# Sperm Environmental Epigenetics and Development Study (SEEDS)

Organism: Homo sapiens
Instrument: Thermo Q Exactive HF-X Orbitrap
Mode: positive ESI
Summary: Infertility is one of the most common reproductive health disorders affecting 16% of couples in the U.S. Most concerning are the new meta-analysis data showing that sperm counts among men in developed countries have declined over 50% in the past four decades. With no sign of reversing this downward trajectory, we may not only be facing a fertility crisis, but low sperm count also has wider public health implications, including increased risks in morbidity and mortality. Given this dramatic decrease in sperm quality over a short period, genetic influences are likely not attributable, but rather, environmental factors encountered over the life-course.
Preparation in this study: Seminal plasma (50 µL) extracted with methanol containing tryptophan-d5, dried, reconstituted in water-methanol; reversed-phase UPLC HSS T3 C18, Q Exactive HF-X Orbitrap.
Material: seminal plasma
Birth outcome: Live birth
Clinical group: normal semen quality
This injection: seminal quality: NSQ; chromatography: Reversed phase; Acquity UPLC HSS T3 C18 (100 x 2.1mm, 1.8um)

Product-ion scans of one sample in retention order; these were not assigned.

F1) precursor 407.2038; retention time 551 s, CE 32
56.965, 1
167.039, 1
245.087, 1
297.117, 2
305.176, 3
315.127, 4
317.142, 3
319.114, 2
333.137, 5
337.123, 3
343.118, 2
345.136, 7
349.124, 2
361.130, 11
363.140, 3
371.150, 5
375.216, 15
379.140, 3
389.164, 32
407.199, 100

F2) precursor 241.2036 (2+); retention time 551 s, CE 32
58.065, 100
67.055, 6
81.070, 19
84.080, 9
95.086, 9
123.117, 46
129.071, 5
140.143, 11
143.086, 10
145.102, 4
147.081, 5
157.102, 6
159.081, 4
171.081, 4
181.101, 5
183.913, 13
185.094, 6
199.112, 5
199.150, 8
223.147, 7
227.027, 4
227.938, 4
241.206, 86
342.264, 92
343.268, 15

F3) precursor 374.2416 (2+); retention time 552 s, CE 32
70.065, 5
72.081, 5
110.071, 19
112.087, 2
133.591, 2
156.593, 3
175.118, 7
206.127, 10
235.121, 2
274.188, 9
306.700, 4
312.181, 5
312.711, 4
313.209, 2
315.702, 20
316.203, 6
317.141, 2
324.707, 20
325.212, 5
335.719, 2
343.125, 3
361.128, 8
365.237, 26
365.737, 9
374.245, 100
411.248, 6
428.296, 5
446.305, 3

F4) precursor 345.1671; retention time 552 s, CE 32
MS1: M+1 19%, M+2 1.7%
327.157, 3
345.167, 100

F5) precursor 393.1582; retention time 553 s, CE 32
317.142, 5
331.158, 9
349.169, 12
357.175, 17
361.131, 17
375.214, 100

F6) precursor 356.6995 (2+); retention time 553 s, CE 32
69.070, 8
81.070, 11
85.065, 12
86.097, 49
95.085, 11
105.070, 9
107.086, 14
108.089, 9
110.072, 20
111.081, 9
131.086, 11
132.103, 44
133.102, 8
136.076, 21
145.101, 13
146.105, 14
159.117, 8
160.121, 7
186.136, 9
195.087, 11
197.129, 24
262.188, 24
276.205, 9
284.210, 30
302.220, 100
303.228, 9
320.231, 56
338.244, 13

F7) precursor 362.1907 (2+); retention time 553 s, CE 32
66.391, 1
70.029, 3
88.039, 6
110.072, 3
217.278, 2
253.096, 2
311.666, 2
343.675, 2
345.141, 2
362.194, 100
701.392, 13
702.407, 2

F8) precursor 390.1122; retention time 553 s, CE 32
76.964, 14
135.928, 15
165.079, 36
178.086, 82
205.110, 26
263.151, 27
346.132, 15
354.134, 16
358.174, 19
372.148, 100

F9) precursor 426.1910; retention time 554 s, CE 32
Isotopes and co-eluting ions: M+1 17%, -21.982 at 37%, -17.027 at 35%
172.823, 5
261.062, 5
328.125, 7
329.128, 5
334.125, 10
335.259, 5
336.137, 34
346.133, 67
347.132, 25
352.123, 6
353.111, 6
354.139, 13
364.144, 93
365.142, 36
372.148, 73
373.145, 22
390.159, 100
391.157, 27
394.178, 20
408.172, 71
409.165, 15
412.179, 17

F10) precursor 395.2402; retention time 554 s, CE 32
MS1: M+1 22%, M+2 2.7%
377.230, 14
395.241, 100

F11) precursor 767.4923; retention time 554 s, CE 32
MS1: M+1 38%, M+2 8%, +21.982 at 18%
377.224, 13
395.240, 100

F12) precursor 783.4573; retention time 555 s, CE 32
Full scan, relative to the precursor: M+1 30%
331.158, 10
349.168, 23
357.173, 17
375.184, 15
393.195, 32
411.205, 100

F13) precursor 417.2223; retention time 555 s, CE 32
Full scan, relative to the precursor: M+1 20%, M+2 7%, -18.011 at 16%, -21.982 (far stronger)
355.192, 2
373.197, 1
399.220, 2
417.222, 100

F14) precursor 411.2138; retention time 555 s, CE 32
287.132, 6
313.148, 10
331.158, 40
339.162, 10
349.169, 69
357.174, 55
367.164, 9
375.185, 44
393.195, 100

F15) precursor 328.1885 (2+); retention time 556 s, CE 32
91.055, 7
98.984, 5
110.072, 47
119.050, 8
136.076, 100
137.078, 7
156.077, 60
159.117, 6
201.124, 6
205.121, 5
229.074, 5
301.130, 9
301.218, 10
305.187, 14
305.687, 7
310.180, 12
310.682, 4
319.143, 21
319.686, 5
320.148, 5
428.293, 6
446.301, 25
447.312, 6
474.297, 16
475.306, 6

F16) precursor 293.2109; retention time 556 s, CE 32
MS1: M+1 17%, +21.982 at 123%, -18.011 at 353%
69.070, 11
79.054, 8
81.070, 38
83.086, 10
91.055, 8
93.070, 10
95.086, 17
105.069, 17
107.085, 12
109.101, 8
119.086, 20
121.102, 17
131.086, 11
133.101, 17
135.117, 9
145.101, 16
147.117, 16
157.102, 8
159.116, 27
161.133, 10
163.112, 9
173.133, 12
177.128, 8
239.180, 12
247.048, 29
257.191, 17
275.201, 100
293.213, 67

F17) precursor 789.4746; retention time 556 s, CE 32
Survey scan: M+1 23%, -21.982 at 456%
86.097, 5
110.072, 5
417.223, 100

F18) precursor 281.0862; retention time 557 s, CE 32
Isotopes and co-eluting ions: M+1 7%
119.086, 4
130.982, 8
235.044, 10
249.060, 9
267.071, 100

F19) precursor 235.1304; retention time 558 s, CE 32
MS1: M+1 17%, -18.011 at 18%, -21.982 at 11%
84.960, 7
91.055, 3
93.070, 5
107.085, 4
121.100, 4
133.099, 4
179.111, 4
189.044, 9
217.083, 5
217.123, 4
220.990, 7
235.133, 100

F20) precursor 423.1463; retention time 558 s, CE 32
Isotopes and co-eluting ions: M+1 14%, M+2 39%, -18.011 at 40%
161.828, 7
168.994, 7
239.045, 7
277.048, 14
331.096, 10
345.114, 11
349.104, 10
353.113, 9
361.117, 11
363.128, 20
387.127, 34
405.135, 100
423.149, 24

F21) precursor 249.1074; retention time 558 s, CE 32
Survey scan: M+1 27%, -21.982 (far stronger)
217.082, 35
223.092, 7
235.092, 100
249.111, 15

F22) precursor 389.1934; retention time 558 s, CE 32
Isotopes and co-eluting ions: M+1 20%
371.183, 4
389.194, 100

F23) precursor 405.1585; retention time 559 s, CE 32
55.934, 5
201.037, 5
239.038, 4
265.067, 11
267.030, 4
277.052, 8
278.055, 8
279.076, 5
297.077, 4
311.070, 4
313.088, 8
317.118, 10
329.082, 6
331.099, 100
335.110, 4
343.105, 4
347.092, 7
349.111, 47
361.114, 6
363.109, 4
365.099, 5
369.118, 22
373.195, 36
387.129, 68

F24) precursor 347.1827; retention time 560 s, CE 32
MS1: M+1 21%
329.171, 4
347.183, 100

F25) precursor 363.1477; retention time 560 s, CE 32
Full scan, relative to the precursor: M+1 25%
56.965, 3
221.049, 3
239.059, 10
301.112, 2
321.099, 2
327.124, 9
331.099, 6
345.138, 40
349.103, 8
363.148, 100

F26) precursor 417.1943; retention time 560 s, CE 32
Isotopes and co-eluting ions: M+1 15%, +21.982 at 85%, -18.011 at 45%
60.986, 21
281.191, 40
299.202, 100
399.192, 35

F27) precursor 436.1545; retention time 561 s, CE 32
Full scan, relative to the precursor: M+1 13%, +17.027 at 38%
84.080, 9
110.072, 12
240.144, 14
248.054, 9
277.052, 34
304.076, 25
317.082, 46
322.087, 31
330.092, 79
335.096, 45
348.100, 87
360.101, 100
378.108, 22
404.132, 51
426.314, 11

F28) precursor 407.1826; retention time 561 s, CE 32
221.047, 7
265.073, 5
301.151, 6
315.127, 10
319.160, 9
327.121, 5
333.139, 14
345.133, 6
353.142, 9
371.153, 30
375.219, 5
389.163, 100

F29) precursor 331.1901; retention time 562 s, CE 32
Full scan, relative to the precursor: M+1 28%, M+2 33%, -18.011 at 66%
81.070, 10
91.054, 9
95.085, 8
117.069, 8
119.085, 8
129.069, 8
131.085, 8
143.086, 9
155.085, 8
159.080, 7
169.101, 10
171.081, 10
183.117, 9
185.097, 8
193.101, 7
195.117, 9
197.097, 8
199.112, 9
211.111, 10
229.122, 8
237.126, 12
255.139, 12
271.170, 10
277.158, 10
285.184, 11
295.170, 33
313.180, 70
331.194, 100

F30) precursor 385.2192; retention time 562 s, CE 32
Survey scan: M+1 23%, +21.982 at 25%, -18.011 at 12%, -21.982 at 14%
221.035, 1
239.164, 1
371.148, 1
385.220, 100
